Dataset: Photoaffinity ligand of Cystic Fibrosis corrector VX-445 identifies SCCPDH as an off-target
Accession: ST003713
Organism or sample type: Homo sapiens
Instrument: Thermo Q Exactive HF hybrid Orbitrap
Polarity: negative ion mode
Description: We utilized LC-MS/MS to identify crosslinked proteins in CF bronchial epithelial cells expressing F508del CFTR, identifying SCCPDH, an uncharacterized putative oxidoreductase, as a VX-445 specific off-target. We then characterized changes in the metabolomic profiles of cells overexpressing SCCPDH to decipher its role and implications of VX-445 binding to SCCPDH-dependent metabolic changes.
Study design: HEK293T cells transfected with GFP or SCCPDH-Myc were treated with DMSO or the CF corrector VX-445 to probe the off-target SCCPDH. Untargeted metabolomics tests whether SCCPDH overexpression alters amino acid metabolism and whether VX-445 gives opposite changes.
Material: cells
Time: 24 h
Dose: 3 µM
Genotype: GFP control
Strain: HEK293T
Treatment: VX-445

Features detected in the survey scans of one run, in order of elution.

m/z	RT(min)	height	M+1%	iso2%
146.987	5.67	2.5e4	-	-
342.044	5.68	9.0e4	-	-
116.928	5.68	9.0e4	-	-
358.018	5.68	3.2e4	-	-
319.002	5.68	2.4e4	-	-
144.991	5.68	3.7e4	-	-
152.996	5.68	2.7e4	-	-
293.049	5.73	3.0e4	-	-
190.928	5.73	4.9e4	-	-
225.061	5.74	7.8e4	-	-
71.014	5.74	4.0e4	-	-
102.957	5.74	3.3e4	-	-
179.056	5.74	2.4e5	7	-
269.088	5.75	6.9e4	-	-
161.045	5.75	2.8e4	-	-
146.938	5.75	3.1e4	-	-
113.024	5.75	2.8e4	-	-
217.029	5.75	6.3e4	-	-
215.032	5.77	2.0e5	-	-
289.102	5.77	3.6e4	16	-
242.052	5.78	2.9e4	-	-
291.007	5.81	4.0e4	-	-
308.998	5.81	2.7e4	-	-
134.865	5.82	4.7e4	-	-
130.992	5.82	2.7e4	-	-
136.862	5.82	3.5e4	-	-
132.867	5.83	1.2e5	-	-
134.864	5.84	7.2e4	-	-
174.955	5.84	4.3e4	-	-
270.052	5.85	2.2e4	-	-
259.001	5.90	3.6e4	-	-
264.028	5.91	3.9e4	19	-
170.987	5.91	3.7e4	-	-
355.020	5.91	2.9e4	-	-
332.015	5.91	2.2e4	-	-
399.096	5.91	4.5e4	22	-
146.965	5.91	4.0e4	-	-
273.017	5.91	2.7e4	-	-
238.025	5.92	3.4e4	-	-
209.004	5.92	2.5e4	-	-
360.130	5.92	4.9e4	-	-
241.010	5.92	3.0e4	-	-
451.110	5.93	3.7e4	-	-
265.044	5.93	3.8e4	-	-
172.957	5.93	3.2e4	-	-
405.104	5.93	2.7e4	-	-
316.041	5.94	1.4e5	13	-
519.098	5.94	3.3e4	28	-
373.010	5.94	3.2e4	-	-
208.072	5.94	2.7e4	-	-
270.036	5.94	2.4e4	-	-
129.975	5.95	4.7e4	-	-
157.011	5.95	3.9e4	-	-
384.029	5.95	1.3e5	16	-
587.086	5.95	2.8e4	-	-
192.109	5.96	9.9e4	-	-
452.017	5.96	9.6e4	23	-
406.011	5.96	2.6e4	34	-
655.074	5.96	2.3e4	-	-
338.024	5.96	2.3e4	-	-
184.059	5.96	8.4e4	-	-
328.084	5.96	2.3e4	-	-
520.004	5.97	6.9e4	25	-
396.072	5.97	2.4e4	-	-
388.022	5.97	2.3e4	-	-
116.071	5.97	1.6e5	-	-
587.992	5.97	6.0e4	19	-
124.121	5.97	2.1e5	-	-
655.980	5.97	5.6e4	16	-
723.968	5.97	5.1e4	21	-
591.984	5.97	2.9e4	-	-
659.972	5.97	2.6e4	-	-
523.996	5.97	2.6e4	32	-
456.009	5.97	2.4e4	-	-
600.035	5.98	3.5e4	-	-
668.023	5.98	3.4e4	-	-
791.956	5.98	3.0e4	-	-
532.047	5.98	2.5e4	-	-
464.059	5.98	2.4e4	-	-
736.011	5.99	3.0e4	-	-
726.417	5.99	2.4e4	-	-
727.960	5.99	2.2e4	-	-
862.392	6.00	3.5e4	-	-
730.442	6.00	3.2e4	-	-
764.436	6.00	3.1e4	-	-
760.410	6.00	3.1e4	-	-
832.425	6.00	2.8e4	-	-
900.412	6.00	2.3e4	56	-
866.418	6.01	3.1e4	-	-
696.448	6.01	2.6e4	-	-
798.430	6.01	3.5e4	-	-
691.382	6.07	5.7e4	44	-
860.849	6.08	2.3e5	-	-
928.837	6.08	1.9e5	-	-
894.843	6.09	1.6e5	-	-
1031.320	6.09	2.7e4	-	-
114.989	6.10	1.7e5	-	-
453.926	6.10	1.1e5	-	-
951.499	6.10	2.4e4	-	-
84.991	6.10	2.3e4	-	-
793.899	6.10	4.1e4	-	-
690.880	6.11	2.1e5	-	-
793.397	6.11	1.2e5	-	-
249.964	6.11	9.9e4	-	-
725.376	6.11	7.0e4	-	-
691.415	6.11	6.7e4	-	-
929.340	6.11	5.1e4	57	-
895.346	6.11	4.4e4	-	-
827.893	6.11	4.2e4	-	-
759.905	6.11	3.2e4	-	-
974.162	6.11	3.1e4	-	-
758.868	6.11	2.2e5	-	-
861.352	6.11	5.8e4	-	-
250.965	6.11	4.6e4	-	-
725.911	6.11	3.5e4	-	-
974.495	6.11	2.3e4	-	-
826.856	6.11	1.8e5	-	-
793.364	6.11	7.1e4	81	-
929.907	6.11	6.4e4	-	-
453.993	6.11	5.2e4	-	-
454.927	6.11	4.5e4	-	-
997.894	6.11	4.4e4	-	-
929.874	6.11	3.9e4	-	-
1002.335	6.11	3.6e4	-	-
997.861	6.11	3.4e4	-	-
1042.482	6.11	2.3e4	-	-
1042.149	6.12	4.4e4	-	-
997.327	6.12	4.2e4	-	-
963.867	6.12	3.8e4	-	-
1042.509	6.12	3.4e4	-	-
759.403	6.12	1.2e5	-	-
793.932	6.12	9.9e4	-	-
725.877	6.12	6.6e4	-	-
759.370	6.12	6.2e4	-	-
386.006	6.12	5.2e4	-	-
963.332	6.12	4.0e4	-	-
1019.487	6.12	3.3e4	-	-
963.900	6.12	2.9e4	-	-
968.876	6.12	2.5e4	-	-
996.824	6.13	1.4e5	-	-
622.892	6.13	9.9e4	-	-
895.378	6.13	9.8e4	54	-
827.358	6.13	6.8e4	52	-
1030.818	6.13	6.8e4	31	-
318.018	6.13	3.7e4	-	-
1031.855	6.13	2.7e4	-	-
895.846	6.13	2.5e4	-	-
827.391	6.13	1.2e5	20	-
182.043	6.13	8.9e4	-	-
521.981	6.13	5.1e4	-	-
861.852	6.13	4.3e4	-	-
900.354	6.13	4.2e4	-	-
861.886	6.13	3.5e4	-	-
455.014	6.13	2.3e4	-	-
114.055	6.14	1.7e5	-	-
623.394	6.14	2.5e4	-	-
191.994	6.14	2.3e5	5	6
962.831	6.14	1.1e5	23	-
861.385	6.14	1.1e5	-	-
725.409	6.14	8.8e4	-	-
589.969	6.14	7.1e4	23	-
259.982	6.14	5.5e4	-	-
657.388	6.14	4.0e4	-	-
759.938	6.14	2.8e4	-	-
1031.888	6.14	2.7e4	-	-
250.031	6.14	2.2e4	-	-
929.372	6.15	1.0e5	26	-
997.359	6.15	8.1e4	23	-
657.957	6.15	8.1e4	-	-
725.944	6.15	7.8e4	23	-
963.365	6.15	7.6e4	-	-
861.920	6.15	7.6e4	-	-
895.913	6.15	3.9e4	59	-
997.827	6.15	2.8e4	-	-
794.399	6.15	2.3e4	-	-
1031.353	6.15	5.3e4	-	-
759.870	6.15	4.2e4	-	-
934.348	6.15	3.7e4	-	-
798.373	6.15	5.1e4	26	-
968.342	6.15	3.4e4	-	-
1036.329	6.15	2.5e4	-	-
114.989	6.16	1.2e5	-	-
832.367	6.16	5.0e4	-	-
657.421	6.16	4.2e4	-	-
181.071	6.17	2.1e5	-	-
866.360	6.17	4.7e4	-	-
827.926	6.17	3.9e4	-	-
1002.870	6.17	2.2e4	-	-
798.908	6.18	3.4e4	-	-
764.914	6.18	2.4e4	-	-
764.379	6.18	5.5e4	-	-
934.883	6.18	2.5e4	-	-
79.957	6.19	4.0e4	-	-
730.385	6.19	3.7e4	45	-
871.871	6.19	3.4e4	-	-
900.889	6.19	3.4e4	-	-
866.895	6.19	3.2e4	-	-
803.884	6.19	5.3e4	-	-
696.391	6.19	2.8e4	-	-
832.902	6.20	3.3e4	-	-
